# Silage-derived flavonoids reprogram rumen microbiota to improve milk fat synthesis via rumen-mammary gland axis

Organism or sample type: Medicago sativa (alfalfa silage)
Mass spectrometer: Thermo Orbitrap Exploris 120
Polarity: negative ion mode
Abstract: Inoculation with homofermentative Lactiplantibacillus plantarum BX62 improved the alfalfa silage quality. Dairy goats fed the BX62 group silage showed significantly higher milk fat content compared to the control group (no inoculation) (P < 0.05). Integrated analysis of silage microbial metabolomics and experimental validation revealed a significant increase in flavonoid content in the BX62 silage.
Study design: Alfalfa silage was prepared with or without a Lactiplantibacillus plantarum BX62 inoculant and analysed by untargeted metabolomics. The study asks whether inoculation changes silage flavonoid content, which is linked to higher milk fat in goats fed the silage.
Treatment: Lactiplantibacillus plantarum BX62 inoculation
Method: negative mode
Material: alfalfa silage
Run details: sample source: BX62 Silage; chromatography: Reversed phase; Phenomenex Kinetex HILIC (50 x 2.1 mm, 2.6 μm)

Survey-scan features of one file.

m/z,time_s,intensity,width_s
1009.605,231,1.4e6,2
690.271,231,1.2e6,5
679.869,231,9.5e5,2
285.206,232,7.1e6,3
261.058,232,4.7e6,5
608.378,232,3.6e6,2
508.258,232,2.6e6,4
679.436,232,1.7e6,4
375.071,232,1.5e6,6
173.042,232,1.4e6,4
602.794,232,1.3e6,6
489.195,232,1.2e6,4
639.444,232,1.2e6,4
700.470,232,1.0e6,3
353.195,232,5.0e6,6
569.070,232,3.2e6,4
323.198,232,2.3e6,3
617.461,232,2.3e6,2
629.293,232,1.5e6,2
479.133,232,1.2e6,4
675.423,232,1.1e6,2
405.321,232,5.8e6,3
359.177,232,4.8e6,24
606.362,232,3.9e6,3
305.048,232,3.7e6,5
390.239,232,2.4e6,3
381.276,232,2.1e6,3
285.170,232,1.4e6,4
499.215,232,1.2e6,15
690.773,232,1.0e6,5
260.128,232,9.6e5,3
321.170,233,8.4e6,3
74.381,233,4.1e6,3
627.279,233,4.1e6,3
699.466,233,2.3e6,3
517.097,233,1.9e6,5
338.171,233,1.7e6,7
637.429,233,1.6e6,4
74.492,233,1.4e6,3
599.272,233,1.4e6,11
499.305,233,1.3e6,3
325.165,233,1.1e6,4
441.284,233,1.0e6,8
417.259,233,1.0e6,3
463.233,233,9.9e5,3
751.388,233,5.4e6,5
217.041,233,3.1e6,5
677.422,233,2.5e6,3
602.292,233,2.5e6,9
1013.495,233,1.3e6,4
414.285,233,9.9e5,6
328.194,233,9.7e5,3
251.164,234,4.5e6,3
484.248,234,3.4e6,5
327.249,234,1.9e6,3
477.081,234,1.8e6,4
381.172,234,1.5e6,30
621.216,234,1.5e6,8
581.262,234,1.5e6,5
405.204,234,9.8e5,4
506.243,234,4.7e6,5
327.196,234,4.3e6,5
823.408,234,3.0e6,4
444.260,234,2.3e6,3
511.159,234,1.7e6,5
311.054,234,1.6e6,3
491.118,234,1.4e6,4
432.074,234,1.3e6,4
385.175,234,1.1e6,4
487.199,234,1.1e6,4
209.154,234,1.1e6,3
397.221,234,1.0e6,10
711.393,234,2.7e6,4
639.254,234,2.5e6,6
609.243,234,2.1e6,4
640.347,234,1.9e6,3
326.196,234,1.7e6,3
624.251,234,1.6e6,5
207.138,234,1.4e6,3
439.230,234,1.0e6,11
911.465,234,9.5e5,3
809.430,235,6.5e6,4
211.133,235,5.4e6,3
764.355,235,4.3e6,26
927.494,235,3.4e6,4
497.205,235,2.9e6,5
283.190,235,2.7e6,4
297.169,235,1.8e6,5
393.193,235,3.5e6,5
267.159,235,2.7e6,3
543.242,235,2.5e6,5
575.269,235,2.0e6,3
359.278,235,1.9e6,4
779.419,235,1.5e6,3
854.444,235,1.0e6,6
228.159,235,4.6e6,4
129.091,235,3.1e6,3
785.466,235,2.2e6,4
395.209,235,2.2e6,5
1087.491,235,1.5e6,4
